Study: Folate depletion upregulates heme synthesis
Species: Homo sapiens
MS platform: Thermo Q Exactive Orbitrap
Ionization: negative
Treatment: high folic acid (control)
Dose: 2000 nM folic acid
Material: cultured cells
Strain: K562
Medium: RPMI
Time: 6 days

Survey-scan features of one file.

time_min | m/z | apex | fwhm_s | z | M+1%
0.26 | 94.981 | 2.7e6 | 17 | - | -
0.58 | 94.981 | 2.7e6 | 8 | - | -
0.71 | 94.981 | 2.7e6 | 8 | - | -
1.20 | 94.981 | 2.8e6 | 13 | - | -
1.61 | 747.520 | 3.1e6 | 11 | 1 | 54
1.61 | 885.553 | 1.3e6 | 11 | 1 | 49
1.61 | 773.538 | 1.3e6 | 11 | 1 | 49
1.61 | 883.538 | 9.6e5 | 11 | 1 | 53
1.61 | 861.554 | 9.4e5 | 13 | 1 | 48
1.61 | 819.522 | 9.1e5 | 9 | 1 | 48
1.64 | 788.551 | 1.0e6 | 13 | 1 | 44
1.66 | 339.200 | 1.5e6 | 12 | 1 | 19
1.68 | 820.574 | 7.2e6 | 26 | 1 | 47
1.68 | 325.184 | 3.8e6 | 12 | 1 | 20
1.68 | 846.591 | 2.9e6 | 19 | 1 | 48
1.68 | 792.543 | 2.8e6 | 19 | 1 | 49
1.68 | 818.558 | 1.6e6 | 17 | 1 | 46
1.71 | 283.264 | 3.5e6 | 13 | 1 | 19
1.71 | 311.168 | 3.4e6 | 12 | 1 | 18
1.71 | 281.248 | 1.9e6 | 12 | 1 | 18
1.71 | 742.542 | 8.7e5 | 15 | 1 | 42
1.73 | 297.153 | 1.3e6 | 10 | 1 | 16
1.75 | 255.233 | 7.5e6 | 13 | 1 | 16
1.75 | 374.245 | 7.5e6 | 13 | 1 | 21
1.75 | 298.943 | 1.9e6 | 8 | 1 | 4
1.78 | 205.160 | 1.2e7 | 17 | 1 | 15
1.80 | 327.072 | 1.8e6 | 9 | 1 | 14
1.82 | 312.036 | 1.6e6 | 9 | 1 | 12
1.82 | 296.041 | 1.4e6 | 9 | 1 | 13
1.84 | 371.062 | 2.3e6 | 8 | 1 | 16
1.84 | 311.041 | 9.9e5 | 9 | 1 | 13
1.86 | 374.073 | 5.9e6 | 9 | 1 | 16
1.86 | 301.056 | 4.4e6 | 9 | 1 | 13
1.86 | 386.073 | 2.6e6 | 9 | 1 | 16
1.86 | 584.357 | 9.6e5 | 19 | 1 | 31
1.86 | 225.040 | 8.6e5 | 7 | - | -
1.89 | 169.014 | 1.2e7 | 11 | 1 | 8
1.89 | 369.046 | 6.7e6 | 9 | 1 | 17
1.89 | 199.025 | 2.9e6 | 11 | 1 | 9
1.89 | 326.052 | 1.7e6 | 10 | 1 | 14
1.91 | 257.030 | 6.2e6 | 12 | 1 | 10
1.93 | 416.083 | 2.9e6 | 9 | 1 | 18
1.93 | 556.326 | 1.4e6 | 16 | 1 | 25
1.93 | 331.031 | 1.2e6 | 13 | 1 | 12
1.96 | 273.025 | 1.1e7 | 8 | 1 | 11
1.96 | 254.030 | 3.6e6 | 8 | 1 | 11
1.96 | 157.123 | 2.4e6 | 11 | 1 | 9
1.96 | 317.051 | 2.3e6 | 9 | 1 | 13
1.96 | 398.073 | 2.0e6 | 9 | 1 | 21
1.96 | 229.035 | 1.9e6 | 9 | 1 | 9
1.96 | 358.078 | 1.2e6 | 10 | 1 | 17
1.96 | 197.009 | 9.9e5 | 11 | - | -
2.00 | 313.056 | 2.2e7 | 7 | 1 | 14
2.00 | 243.014 | 4.1e6 | 9 | 1 | 10
2.00 | 171.139 | 3.2e6 | 11 | 1 | 12
2.00 | 315.035 | 2.2e6 | 13 | 1 | 13
2.00 | 200.056 | 2.0e6 | 11 | - | -
2.00 | 154.014 | 1.7e6 | 11 | - | -
2.00 | 295.057 | 9.8e5 | 9 | 1 | 14
2.00 | 399.104 | 8.7e5 | 9 | 1 | 17
2.02 | 383.073 | 1.6e6 | 9 | 1 | 18
2.04 | 273.061 | 5.0e7 | 8 | 1 | 12
2.04 | 209.057 | 3.1e6 | 9 | 1 | 9
2.04 | 143.108 | 1.6e6 | 15 | 1 | 11
2.06 | 285.025 | 4.6e6 | 10 | 1 | 12
2.07 | 270.062 | 1.4e7 | 7 | 1 | 12
2.07 | 238.035 | 1.1e7 | 7 | 1 | 12
2.07 | 241.035 | 3.8e6 | 8 | 1 | 10
2.07 | 210.041 | 3.0e6 | 15 | 1 | 7
2.07 | 307.112 | 2.4e6 | 9 | 1 | 16
2.07 | 227.020 | 2.0e6 | 11 | 1 | 9
2.07 | 242.176 | 1.8e6 | 7 | 1 | 16
2.07 | 206.009 | 1.1e6 | 11 | - | -
2.07 | 359.073 | 8.6e5 | 9 | 1 | 11
2.11 | 268.046 | 1.3e6 | 10 | 1 | 13
2.14 | 259.046 | 5.1e7 | 10 | 1 | 12
2.14 | 228.051 | 5.1e7 | 7 | 1 | 10
2.14 | 94.980 | 3.5e6 | 41 | - | -
2.14 | 347.062 | 2.3e6 | 9 | 1 | 13
2.14 | 166.014 | 1.7e6 | 11 | - | -
2.14 | 286.057 | 1.6e6 | 14 | - | -
2.14 | 254.067 | 1.4e6 | 11 | 1 | 11
2.14 | 283.046 | 1.0e6 | 10 | 1 | 15
2.14 | 284.041 | 8.7e5 | 14 | 1 | 15
2.16 | 310.057 | 8.6e6 | 8 | 1 | 14
2.18 | 262.056 | 5.3e6 | 6 | 1 | 8
2.18 | 156.006 | 4.8e6 | 9 | - | -
2.18 | 158.046 | 4.5e6 | 9 | 1 | 7
2.18 | 216.051 | 3.8e6 | 11 | 1 | 11
2.18 | 196.025 | 3.2e6 | 17 | 1 | 8
2.18 | 156.030 | 2.3e6 | 11 | - | -
2.18 | 214.036 | 1.5e6 | 11 | - | -
2.18 | 152.035 | 9.2e5 | 15 | - | -
2.20 | 271.046 | 1.4e6 | 13 | 1 | 11
2.21 | 228.015 | 5.3e7 | 7 | 1 | 9
2.21 | 289.056 | 2.4e7 | 8 | 1 | 12
2.21 | 215.020 | 8.4e6 | 9 | 1 | 8
2.21 | 151.999 | 3.8e6 | 11 | - | -
2.21 | 243.051 | 3.3e6 | 8 | 1 | 9
2.21 | 229.035 | 2.9e6 | 9 | 1 | 9
2.21 | 184.025 | 2.7e6 | 11 | 1 | 12
2.21 | 227.056 | 1.5e6 | 9 | - | -
2.21 | 316.067 | 1.3e6 | 9 | 1 | 11
2.23 | 287.041 | 7.0e6 | 8 | 1 | 12
2.23 | 398.073 | 1.6e6 | 6 | 1 | 18
2.25 | 186.041 | 3.4e7 | 11 | 1 | 7
2.25 | 212.020 | 8.5e6 | 11 | 1 | 9
2.25 | 199.025 | 6.0e6 | 9 | 1 | 9
2.25 | 333.046 | 3.9e6 | 7 | 1 | 12
2.25 | 226.036 | 3.7e6 | 7 | 1 | 9
2.25 | 258.061 | 3.5e6 | 9 | 1 | 11
2.25 | 356.062 | 3.0e6 | 6 | 1 | 16
2.25 | 168.030 | 2.6e6 | 15 | 1 | 6
2.25 | 198.041 | 2.0e6 | 26 | - | -
2.25 | 526.165 | 1.6e6 | 5 | 1 | 31
2.25 | 145.014 | 1.1e6 | 13 | - | -
2.25 | 115.076 | 1.0e6 | 11 | - | -
2.29 | 99.009 | 2.9e6 | 13 | - | -
2.29 | 129.056 | 1.8e6 | 15 | - | -
2.29 | 274.056 | 1.3e6 | 15 | 1 | 10
2.29 | 171.030 | 1.3e6 | 24 | - | -
2.29 | 183.041 | 8.7e5 | 9 | - | -
2.32 | 303.036 | 2.7e7 | 13 | 1 | 12
2.36 | 201.040 | 2.8e8 | 15 | 1 | 9
2.36 | 241.035 | 1.2e7 | 13 | 1 | 10
2.36 | 169.014 | 2.6e6 | 19 | 1 | 9
2.36 | 193.025 | 1.8e6 | 13 | 1 | 10
2.39 | 240.051 | 1.2e7 | 22 | 1 | 10
2.39 | 187.025 | 5.9e6 | 15 | - | -
2.39 | 182.046 | 3.8e6 | 19 | 1 | 10
2.39 | 212.056 | 1.9e6 | 19 | 1 | 13
2.39 | 201.032 | 1.6e6 | 13 | - | -
2.39 | 281.078 | 1.3e6 | 17 | 1 | 12
2.41 | 293.051 | 4.3e6 | 18 | 1 | 11
2.43 | 298.057 | 1.8e6 | 19 | - | -
2.43 | 312.036 | 1.6e6 | 17 | 1 | 17
2.46 | 139.051 | 2.6e6 | 13 | 1 | 6
2.50 | 327.036 | 4.9e6 | 13 | 1 | 15
2.50 | 269.030 | 1.5e6 | 10 | 1 | 13
2.50 | 153.030 | 1.4e6 | 13 | - | -
2.57 | 329.051 | 1.3e6 | 12 | 1 | 13
2.57 | 213.004 | 1.1e6 | 13 | - | -
2.57 | 223.024 | 9.7e5 | 12 | 1 | 10
2.61 | 275.040 | 2.8e7 | 14 | 1 | 11
2.61 | 185.009 | 2.2e7 | 15 | 1 | 7
2.61 | 94.980 | 3.3e6 | 17 | - | -
2.61 | 159.030 | 1.2e6 | 15 | - | -
2.64 | 125.035 | 3.4e7 | 11 | 1 | 5
2.64 | 101.024 | 3.3e7 | 11 | 1 | 4
2.64 | 129.019 | 1.9e6 | 21 | - | -
2.64 | 161.045 | 1.6e6 | 15 | 1 | 7
2.64 | 261.025 | 1.6e6 | 31 | 1 | 13
2.64 | 145.014 | 1.1e6 | 19 | 1 | 8
2.68 | 192.066 | 1.5e7 | 19 | 1 | 11
2.68 | 156.030 | 1.1e6 | 19 | - | -
2.70 | 245.030 | 2.6e8 | 14 | 1 | 10
2.71 | 256.046 | 1.6e6 | 24 | - | -
2.71 | 326.052 | 1.2e6 | 17 | 1 | 14
2.75 | 229.035 | 8.5e6 | 14 | 1 | 11
2.75 | 214.036 | 7.2e6 | 17 | 1 | 9
2.75 | 244.046 | 3.0e6 | 17 | - | -
2.75 | 170.046 | 2.8e6 | 17 | 1 | 10
2.79 | 254.067 | 3.3e6 | 17 | 1 | 12
2.82 | 257.066 | 8.1e6 | 13 | 1 | 11
2.82 | 255.051 | 4.7e6 | 16 | - | -
2.82 | 243.051 | 2.3e6 | 14 | 1 | 12
2.82 | 225.040 | 2.3e6 | 13 | 1 | 11
2.82 | 98.001 | 1.4e6 | 19 | - | -
2.82 | 272.041 | 1.2e6 | 17 | 1 | 13
2.82 | 157.061 | 1.0e6 | 13 | - | -
2.86 | 105.019 | 1.8e7 | 11 | 1 | 3
2.86 | 205.035 | 5.7e6 | 30 | - | -
2.86 | 94.980 | 3.5e6 | 26 | - | -
2.86 | 213.040 | 2.5e6 | 13 | 1 | 10
2.86 | 96.009 | 1.5e6 | 6 | - | -
2.86 | 211.025 | 9.2e5 | 15 | - | -
2.89 | 155.046 | 1.9e6 | 15 | - | -
2.93 | 273.025 | 1.9e7 | 19 | - | -
2.93 | 114.019 | 4.9e6 | 15 | 1 | 6
2.93 | 190.036 | 4.2e6 | 17 | - | -
2.93 | 96.009 | 3.1e6 | 11 | - | -
2.93 | 98.996 | 1.8e6 | 15 | - | -
2.93 | 128.035 | 1.8e6 | 15 | - | -
2.93 | 156.960 | 9.7e5 | 9 | - | -
2.93 | 101.061 | 8.6e5 | 19 | - | -
2.96 | 172.025 | 1.4e7 | 15 | 1 | 7
3.00 | 157.014 | 1.1e9 | 13 | 1 | 7
3.00 | 291.035 | 6.6e6 | 19 | 1 | 11
3.00 | 129.019 | 3.7e6 | 13 | - | -
3.00 | 274.028 | 2.4e6 | 18 | 1 | 18
3.00 | 167.046 | 1.4e6 | 17 | - | -
3.00 | 386.073 | 1.4e6 | 15 | 1 | 16
3.04 | 186.041 | 7.2e6 | 28 | 1 | 9
3.04 | 142.051 | 6.8e6 | 13 | 1 | 8
3.04 | 232.046 | 4.2e6 | 13 | 1 | 8
3.04 | 156.962 | 1.8e6 | 9 | - | -
3.04 | 262.056 | 1.5e6 | 14 | - | -
3.04 | 171.030 | 1.1e6 | 15 | - | -
3.04 | 121.029 | 1.1e6 | 15 | - | -
3.07 | 353.049 | 3.8e6 | 13 | 1 | 17
